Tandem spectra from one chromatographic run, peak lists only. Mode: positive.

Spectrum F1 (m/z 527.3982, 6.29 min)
89.0588 4
133.0850 5
177.1118 2
227.2001 100
228.2037 15
509.3679 14
510.3725 5
527.3989 5

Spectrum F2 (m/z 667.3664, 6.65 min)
133.0863 7
253.2212 4
325.2718 7
427.2876 8
485.3239 6
487.3107 14
545.3531 7
547.3192 17
548.3248 5
607.3492 30
608.3470 11
664.3793 6
665.3891 29
667.3701 100

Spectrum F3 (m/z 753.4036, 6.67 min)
89.0577 14
175.1482 18
307.2686 10
325.2723 14
513.3193 20
573.3440 27
631.3875 10
633.3516 12
691.4034 11
693.3857 21
750.4817 11
751.4247 51
751.5237 23
753.4044 100

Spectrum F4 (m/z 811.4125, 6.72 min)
173.1283 11
309.2583 15
451.2839 10
511.3036 12
631.3413 12
691.3599 33
692.3582 9
749.4032 24
751.3848 41
752.3895 17
807.4571 9
809.4341 47
809.5142 16
811.4134 100

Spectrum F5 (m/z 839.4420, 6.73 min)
87.0431 13
89.0571 13
133.0848 17
539.3361 22
599.3589 15
659.3877 14
719.4001 13
777.4370 11
779.4132 22
779.4520 17
780.4241 16
836.4572 15
837.4597 57
839.4423 100

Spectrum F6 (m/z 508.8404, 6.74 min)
89.0583 17
95.0855 11
121.0954 5
133.0835 11
177.1128 10
211.2054 5
255.1803 6
255.2319 100
256.2374 14
387.2479 12
395.2214 6
447.2712 10
506.3519 7
507.2914 20

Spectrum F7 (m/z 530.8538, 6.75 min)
85.1003 8
89.0580 8
121.0994 9
135.1153 4
165.0906 5
177.1145 4
255.2302 100
256.2315 13
289.1574 5
313.2082 5
520.3685 4
528.3759 17
529.3389 12
530.8574 12

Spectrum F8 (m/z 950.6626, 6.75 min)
89.0577 11
133.0858 9
255.1843 4
255.2311 100
256.2339 14
283.2635 20
284.2671 3
299.2545 4
511.3193 3
895.4663 3
947.5568 4
948.5060 5
948.6234 4
950.6680 67

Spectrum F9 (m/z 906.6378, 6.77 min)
87.0444 2
89.0581 7
133.0868 9
177.1106 6
183.1152 2
255.2315 100
256.2344 18
257.2394 2
906.6381 63

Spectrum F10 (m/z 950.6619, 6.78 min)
87.0444 3
89.0596 8
102.0655 3
117.0875 3
123.1159 3
133.0862 11
177.1139 4
199.1533 3
221.1439 3
255.2318 100
256.2345 12
283.2634 13
947.5558 3
950.6665 39

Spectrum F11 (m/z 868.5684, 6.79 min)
133.0849 6
255.2325 15
256.2348 7
257.2386 3
596.7730 1
639.3607 2
809.4271 1
864.5359 2
864.6155 10
865.6237 4
866.4976 2
866.5841 1
868.5688 100

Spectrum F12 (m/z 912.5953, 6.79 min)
134.0886 4
147.1185 3
157.1014 2
253.1940 2
255.2311 20
256.2368 12
257.2414 4
849.4565 3
908.6409 7
909.4458 18
909.6453 5
910.4412 11
910.5643 2
912.5964 100

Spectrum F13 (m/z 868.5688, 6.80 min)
87.0422 2
133.0867 3
255.2316 17
256.2352 12
257.2381 6
291.2369 2
639.3600 2
640.3510 1
864.6148 8
865.4844 2
865.5597 2
865.6184 4
866.5151 2
868.5701 100

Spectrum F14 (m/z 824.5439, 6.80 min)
89.0591 2
133.0850 2
255.2312 6
256.2359 10
257.2386 2
595.3341 2
820.5936 5
821.5012 2
821.5870 2
822.5369 2
823.0052 1
824.5455 100

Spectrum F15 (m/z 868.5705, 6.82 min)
89.0579 2
133.0843 2
255.2313 12
256.2354 10
257.2390 8
639.3580 5
809.4321 2
863.6198 2
864.6221 10
865.5657 3
865.6201 4
866.4545 2
867.0526 2
868.5687 100

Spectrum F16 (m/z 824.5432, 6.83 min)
89.0567 2
133.0872 2
255.2322 8
256.2343 6
257.2353 3
595.3270 3
820.5924 6
821.5817 2
822.5590 2
824.5433 100

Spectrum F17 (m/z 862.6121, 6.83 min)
87.0416 3
89.0576 4
133.0855 14
177.1125 4
255.2307 100
256.2345 16
859.0636 2
862.6134 46

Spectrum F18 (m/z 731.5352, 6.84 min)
89.0585 4
133.0854 7
255.2317 100
256.2343 18
713.5059 8
714.5072 3
731.5334 27

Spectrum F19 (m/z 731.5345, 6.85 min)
89.0587 6
133.0847 7
177.1110 3
255.2311 100
256.2350 16
713.5054 10
714.5111 4
731.5353 31

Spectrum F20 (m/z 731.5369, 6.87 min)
89.0589 6
133.0848 7
177.1115 2
255.2317 100
256.2356 16
257.2381 2
713.5074 7
714.5139 2
731.5352 16

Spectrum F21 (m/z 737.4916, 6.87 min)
735.4883 100
737.4952 10

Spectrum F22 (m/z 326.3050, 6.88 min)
81.0696 7
83.0845 5
95.0847 5
97.1041 3
109.0999 7
121.0998 7
123.1163 5
165.1596 5
247.2164 4
247.2402 3
265.2502 4
308.2926 8
309.2766 13
326.3065 100

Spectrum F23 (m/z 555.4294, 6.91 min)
89.0583 2
133.0852 3
255.2316 100
256.2346 18
537.3990 13
538.3997 4
555.4312 7

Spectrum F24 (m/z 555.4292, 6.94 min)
89.0590 3
133.0845 2
255.2315 100
256.2347 16
537.4001 15
538.4062 4
555.4279 8

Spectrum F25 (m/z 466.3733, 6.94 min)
255.2320 100
256.2337 16
449.3481 12
450.3479 4
466.3792 3

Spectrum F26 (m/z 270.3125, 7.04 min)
85.0970 7
113.1283 6
211.8787 5
235.2041 6
252.1454 7
270.3118 100

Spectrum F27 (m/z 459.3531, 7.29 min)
135.1178 9
159.1134 4
161.0925 5
163.1103 5
165.0907 32
191.0964 4
205.1168 7
219.1397 6
413.3011 3
413.3379 5
441.3369 12
457.2802 5
457.3527 100
459.3503 19

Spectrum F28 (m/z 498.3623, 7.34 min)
83.0826 6
89.0579 7
95.0826 13
111.1162 6
133.0834 12
188.1022 7
219.2130 6
239.2383 8
283.2631 100
284.2648 19
479.3883 14
492.3129 5
495.3318 13
496.4178 6

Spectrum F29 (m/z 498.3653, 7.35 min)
87.0436 5
89.0587 12
110.1111 4
133.0846 7
177.1087 5
239.2331 6
261.2527 5
283.2626 100
284.2654 16
285.2842 4
443.3902 4
479.3967 15
495.3245 9
496.3412 5

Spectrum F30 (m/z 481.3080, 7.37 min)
83.0843 4
89.0582 12
133.0808 8
175.1122 4
177.1144 6
196.0894 5
221.1423 5
239.2332 6
283.2625 100
284.2653 18
299.7321 6
421.2414 5
479.3372 5
481.3071 83

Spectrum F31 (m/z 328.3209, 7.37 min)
78.0440 8
95.0831 16
98.9847 7
109.1013 7
146.0551 7
167.1365 10
186.2174 8
229.0842 8
284.3290 7
310.3116 6
311.2943 16
326.2711 7
326.3830 14
328.3217 100

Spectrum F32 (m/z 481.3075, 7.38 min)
85.1035 9
89.0577 11
124.0784 5
133.0870 14
177.1077 7
210.1153 5
239.2419 7
283.2651 91
284.2623 28
292.1339 5
421.1943 5
479.3401 10
479.3489 11
481.3075 100

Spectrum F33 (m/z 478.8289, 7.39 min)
109.0992 6
133.0846 8
165.0907 7
175.1483 5
177.1136 7
263.2033 6
271.1132 5
283.2634 100
284.2646 7
377.1832 6
397.4094 7
438.3011 5
476.4222 21
477.2735 7

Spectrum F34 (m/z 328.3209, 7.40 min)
114.0934 6
119.0822 6
262.0421 8
267.2664 7
282.2823 6
286.3101 7
287.2893 6
287.3466 7
303.8548 7
310.3098 9
311.2976 14
312.2921 6
326.3793 12
328.3220 100

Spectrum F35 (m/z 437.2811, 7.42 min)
81.0646 6
85.1016 5
98.9819 53
116.9948 6
124.0763 9
205.1947 4
227.2037 5
235.2436 5
253.2098 5
283.2654 13
377.2753 9
422.3421 5
435.3041 6
437.2834 100

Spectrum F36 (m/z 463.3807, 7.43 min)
83.0842 21
139.1490 8
149.0938 36
150.0960 6
163.1134 25
165.0893 88
166.0941 9
176.0874 9
187.1534 8
203.1488 7
205.1206 24
219.1341 10
427.3540 100
428.3615 43

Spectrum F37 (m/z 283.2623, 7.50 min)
129.1035 3
166.0518 5
198.0719 4
213.0819 2
241.2811 3
259.9061 4
283.2632 100

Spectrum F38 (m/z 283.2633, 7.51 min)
81.0704 2
83.0854 2
95.0853 3
112.1208 3
128.1058 3
142.1211 3
167.0504 2
181.1460 2
211.2012 3
238.9152 2
242.2449 3
247.2321 3
283.2650 100

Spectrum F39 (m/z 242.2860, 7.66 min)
88.9680 7
137.0934 5
242.2835 100

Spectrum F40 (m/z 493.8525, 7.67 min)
89.0584 9
133.0867 15
137.1065 4
143.0253 4
166.0943 6
177.1077 9
269.2812 4
283.1822 4
283.2627 100
284.2635 18
309.1909 4
384.3112 4
446.1701 4
491.4077 4

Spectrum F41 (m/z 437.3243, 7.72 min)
80.9726 2
95.0825 2
98.9540 3
98.9838 25
116.9895 4
133.0987 2
169.1657 2
171.1421 2
221.1378 2
261.2676 2
375.2840 2
390.3437 2
435.3042 3
437.3245 100

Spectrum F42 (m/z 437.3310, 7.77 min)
98.9823 100
105.0332 6
116.9969 10
177.1118 7
235.2345 4
236.2446 5
267.1661 17
289.2826 7
297.2745 5
301.8075 6
313.1309 6
377.2903 6
426.2922 6
435.2720 6

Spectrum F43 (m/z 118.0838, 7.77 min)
91.0515 10
118.0851 100

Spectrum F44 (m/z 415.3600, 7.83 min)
111.1112 7
128.1516 7
135.1172 6
151.0754 100
152.0777 23
153.0735 8
173.0984 5
191.1060 34
192.1083 10
205.1178 10
294.2827 7
309.2823 14
392.7706 6
399.7502 6

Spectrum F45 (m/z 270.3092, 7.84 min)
85.1001 74
133.1001 74
186.1044 53
189.1337 100
253.0984 100

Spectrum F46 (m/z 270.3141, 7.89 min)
95.0848 7
116.9076 8
117.0886 7
179.1035 7
214.8739 8
229.1687 4
270.3180 100

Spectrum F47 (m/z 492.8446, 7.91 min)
89.0575 14
98.9838 11
107.0720 6
133.0858 9
171.1364 5
177.1084 5
188.0992 6
199.1695 7
221.1385 10
227.1996 7
267.2711 5
311.2951 100
312.2993 17
490.4513 5

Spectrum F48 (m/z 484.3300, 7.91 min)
83.0839 5
88.9185 8
89.0578 7
111.1098 10
166.0980 8
167.1406 6
181.2005 6
221.1396 6
311.2919 100
312.2975 10
313.2640 8
344.2194 5
409.4508 5
481.3608 6

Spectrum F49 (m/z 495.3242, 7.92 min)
87.0429 6
89.0574 10
95.0831 2
133.0845 10
139.1134 2
171.1455 3
177.1140 11
267.2660 3
311.2936 51
312.2992 7
313.3016 3
484.3184 4
493.3510 2
495.3233 100

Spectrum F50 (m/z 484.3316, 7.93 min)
83.0828 13
87.0452 9
89.0574 15
97.0993 12
99.1168 9
155.0770 9
181.1916 9
227.2053 13
311.2930 100
312.3029 24
313.2951 10
465.4186 15
481.3461 15
482.3660 15

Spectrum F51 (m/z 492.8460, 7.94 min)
80.0610 4
85.1008 4
89.0592 9
98.9820 8
129.0912 4
133.0839 15
177.1131 9
213.0891 6
297.2697 5
311.2957 100
312.3029 17
397.2415 5
442.2786 4
491.3073 5

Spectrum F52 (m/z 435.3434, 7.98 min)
98.9820 100
109.1017 6
116.9898 5
169.1895 6
177.1110 5
194.9982 9
195.1266 8
210.9486 5
257.1522 6
311.2747 5
313.3053 5
377.2529 5
419.3716 18
433.2985 11

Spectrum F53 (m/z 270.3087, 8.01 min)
85.0995 100

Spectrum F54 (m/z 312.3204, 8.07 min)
88.0782 100
113.9303 42
139.1089 31
142.1476 30
171.0863 51
292.8900 42
295.2222 27
310.3109 56

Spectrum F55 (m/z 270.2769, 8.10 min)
85.1005 6
97.1007 5
149.1337 5
270.2782 100

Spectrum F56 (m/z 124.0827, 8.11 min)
113.9626 9
124.0865 100

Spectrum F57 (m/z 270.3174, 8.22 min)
85.0969 86
97.0916 76
98.0895 95
151.1481 81
223.8939 100

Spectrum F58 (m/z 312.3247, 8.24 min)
125.1301 5
163.1111 4
204.8884 4
248.0335 9
270.2755 4
283.1581 6
308.8957 5
310.2629 3
310.3037 18
312.3271 100

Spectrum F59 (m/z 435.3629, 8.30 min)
85.0980 4
98.9828 100
116.9927 10
195.1718 3
213.0028 6
214.9845 7
228.9986 5
232.9995 5
268.1801 4
282.2763 3
311.2945 4
415.3208 4
433.2893 10
433.4560 4

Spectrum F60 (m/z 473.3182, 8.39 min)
152.9978 5
173.0336 8
249.0679 39
305.1298 50
306.1382 10
361.1930 72
362.1970 36
417.2102 11
417.2582 90
419.2668 9
425.2951 5
470.4798 6
471.3227 23
473.3196 100

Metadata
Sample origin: Homo sapiens
Mass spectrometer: maXis impact HD
Extract: 90% ethanol-water
Method: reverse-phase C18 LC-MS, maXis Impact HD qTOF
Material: stool (fecal swab)
Title: American Gut Phase 1 - Metabolomics
Keywords: human, stool, fecal, metabolome
Repository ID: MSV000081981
